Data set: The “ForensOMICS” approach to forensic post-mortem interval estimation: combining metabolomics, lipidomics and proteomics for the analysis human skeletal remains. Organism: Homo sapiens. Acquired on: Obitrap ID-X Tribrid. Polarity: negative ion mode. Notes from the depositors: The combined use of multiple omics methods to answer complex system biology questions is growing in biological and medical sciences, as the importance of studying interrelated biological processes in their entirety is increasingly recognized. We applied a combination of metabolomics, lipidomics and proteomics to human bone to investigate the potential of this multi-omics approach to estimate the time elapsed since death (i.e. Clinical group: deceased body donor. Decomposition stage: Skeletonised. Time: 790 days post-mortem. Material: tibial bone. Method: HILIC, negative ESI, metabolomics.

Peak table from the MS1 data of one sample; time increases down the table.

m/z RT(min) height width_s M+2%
499.348 2.84 3.6e4 9 -
571.334 2.84 3.6e4 11 -
517.259 2.84 3.5e4 9 -
620.408 2.84 3.2e4 4 -
379.320 2.84 3.2e4 7 -
471.157 2.84 3.2e4 7 -
456.251 2.84 3.0e4 17 -
422.301 2.84 3.0e4 13 -
599.326 2.84 2.8e4 15 -
595.170 2.84 2.4e4 5 -
736.374 2.84 2.3e4 12 -
373.043 2.85 9.8e4 12 -
775.180 2.85 8.1e4 6 -
375.208 2.85 3.4e4 11 -
379.350 2.85 3.1e4 9 -
486.949 2.85 2.8e4 20 -
433.332 2.85 2.4e4 8 -
1092.991 2.85 2.3e4 4 -
591.388 2.86 1.1e5 7 -
618.351 2.86 7.7e4 11 -
452.860 2.86 7.7e4 15 -
467.301 2.86 7.6e4 9 -
470.358 2.86 6.4e4 5 -
580.383 2.86 5.8e4 8 -
482.955 2.86 5.8e4 15 -
377.294 2.86 5.4e4 10 -
543.366 2.86 5.3e4 8 -
653.463 2.86 4.9e4 5 -
577.408 2.86 4.6e4 4 -
534.282 2.86 3.9e4 14 -
621.416 2.86 3.9e4 8 -
386.177 2.86 3.3e4 5 -
396.217 2.86 3.2e4 3 -
678.478 2.86 3.1e4 6 -
642.433 2.86 3.1e4 7 -
370.078 2.86 3.1e4 11 -
519.389 2.86 2.9e4 13 -
463.010 2.86 2.5e4 10 -
472.381 2.86 2.3e4 6 -
483.326 2.87 1.2e5 12 -
